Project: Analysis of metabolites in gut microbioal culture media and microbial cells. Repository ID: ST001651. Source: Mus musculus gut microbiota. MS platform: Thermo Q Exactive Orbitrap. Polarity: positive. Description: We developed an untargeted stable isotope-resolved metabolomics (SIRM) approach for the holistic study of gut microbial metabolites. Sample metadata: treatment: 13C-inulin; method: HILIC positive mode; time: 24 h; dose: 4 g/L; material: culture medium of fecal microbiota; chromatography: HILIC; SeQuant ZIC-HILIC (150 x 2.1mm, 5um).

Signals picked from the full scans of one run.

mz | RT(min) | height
154.0497 | 6.77 | 2.0e6
282.0458 | 6.77 | 2.0e6
257.1126 | 6.77 | 2.0e6
344.1809 | 6.77 | 1.9e6
589.2814 | 6.77 | 1.9e6
305.0618 | 6.77 | 1.9e6
160.0425 | 6.77 | 1.9e6
248.0582 | 6.77 | 1.8e6
286.1392 | 6.77 | 1.7e6
352.2064 | 6.77 | 1.7e6
100.0397 | 6.77 | 1.6e6
234.0362 | 6.77 | 1.6e6
215.0848 | 6.77 | 1.6e6
253.1292 | 6.77 | 1.6e6
340.0439 | 6.77 | 1.6e6
164.0374 | 6.77 | 1.6e6
312.0853 | 6.77 | 1.5e6
175.1076 | 6.77 | 1.5e6
225.0867 | 6.77 | 1.5e6
187.0711 | 6.77 | 1.5e6
384.1869 | 6.77 | 1.5e6
221.0956 | 6.77 | 1.5e6
358.1602 | 6.77 | 1.5e6
188.0915 | 6.77 | 1.5e6
342.1104 | 6.77 | 1.4e6
376.1526 | 6.77 | 1.4e6
254.0510 | 6.77 | 1.4e6
276.0645 | 6.77 | 1.4e6
346.1391 | 6.77 | 1.4e6
272.1808 | 6.77 | 1.3e6
222.1249 | 6.77 | 1.3e6
159.0763 | 6.77 | 1.3e6
333.1107 | 6.77 | 1.3e6
321.1109 | 6.77 | 1.2e6
341.1812 | 6.77 | 1.2e6
225.0359 | 6.77 | 1.2e6
526.2606 | 6.77 | 1.2e6
234.0970 | 6.77 | 1.2e6
375.1864 | 6.77 | 1.2e6
143.0450 | 6.77 | 1.2e6
274.1395 | 6.77 | 1.1e6
145.0606 | 6.77 | 1.1e6
203.0849 | 6.77 | 1.1e6
325.0877 | 6.77 | 1.1e6
245.1129 | 6.77 | 1.1e6
212.1024 | 6.77 | 1.1e6
271.1281 | 6.77 | 1.1e6
122.0272 | 6.77 | 1.0e6
181.0913 | 6.77 | 1.0e6
301.0847 | 6.77 | 1.0e6
178.0441 | 6.77 | 9.9e5
216.1139 | 6.77 | 9.9e5
387.1860 | 6.77 | 9.8e5
227.1136 | 6.77 | 9.7e5
154.0862 | 6.77 | 9.7e5
237.1345 | 6.77 | 9.5e5
569.2920 | 6.77 | 9.1e5
156.0767 | 6.77 | 9.0e5
277.0851 | 6.77 | 8.8e5
253.1179 | 6.77 | 8.6e5
238.1376 | 6.77 | 8.6e5
288.1559 | 6.77 | 8.5e5
284.0525 | 6.77 | 8.2e5
158.0821 | 6.77 | 8.2e5
257.1239 | 6.77 | 8.0e5
155.0470 | 6.77 | 7.9e5
178.0720 | 6.77 | 7.8e5
175.0712 | 6.79 | 4.4e6
147.0763 | 6.79 | 3.6e6
180.0765 | 6.79 | 3.5e6
127.0502 | 6.79 | 3.5e6
304.1496 | 6.79 | 3.3e6
132.0670 | 6.79 | 1.8e6
473.3004 | 6.79 | 1.7e6
351.2029 | 6.79 | 1.4e6
297.0751 | 6.79 | 1.3e6
128.0981 | 6.79 | 1.3e6
219.0797 | 6.79 | 1.2e6
216.0976 | 6.79 | 1.1e6
247.1286 | 6.79 | 1.1e6
182.0480 | 6.79 | 1.1e6
160.0062 | 6.79 | 9.8e5
292.0951 | 6.79 | 9.4e5
244.0928 | 6.79 | 9.4e5
201.1230 | 6.79 | 8.9e5
239.1408 | 6.79 | 8.8e5
173.0378 | 6.79 | 8.1e5
118.0813 | 6.82 | 4.9e6
395.1772 | 6.82 | 4.6e6
276.1088 | 6.82 | 3.7e6
179.0935 | 6.82 | 3.5e6
283.1324 | 6.82 | 3.1e6
253.0927 | 6.82 | 2.9e6
144.1018 | 6.82 | 2.1e6
178.0166 | 6.82 | 1.9e6
260.1051 | 6.82 | 1.8e6
235.1201 | 6.82 | 1.8e6
180.0968 | 6.82 | 1.6e6
282.1290 | 6.82 | 1.3e6
572.2903 | 6.82 | 9.2e5
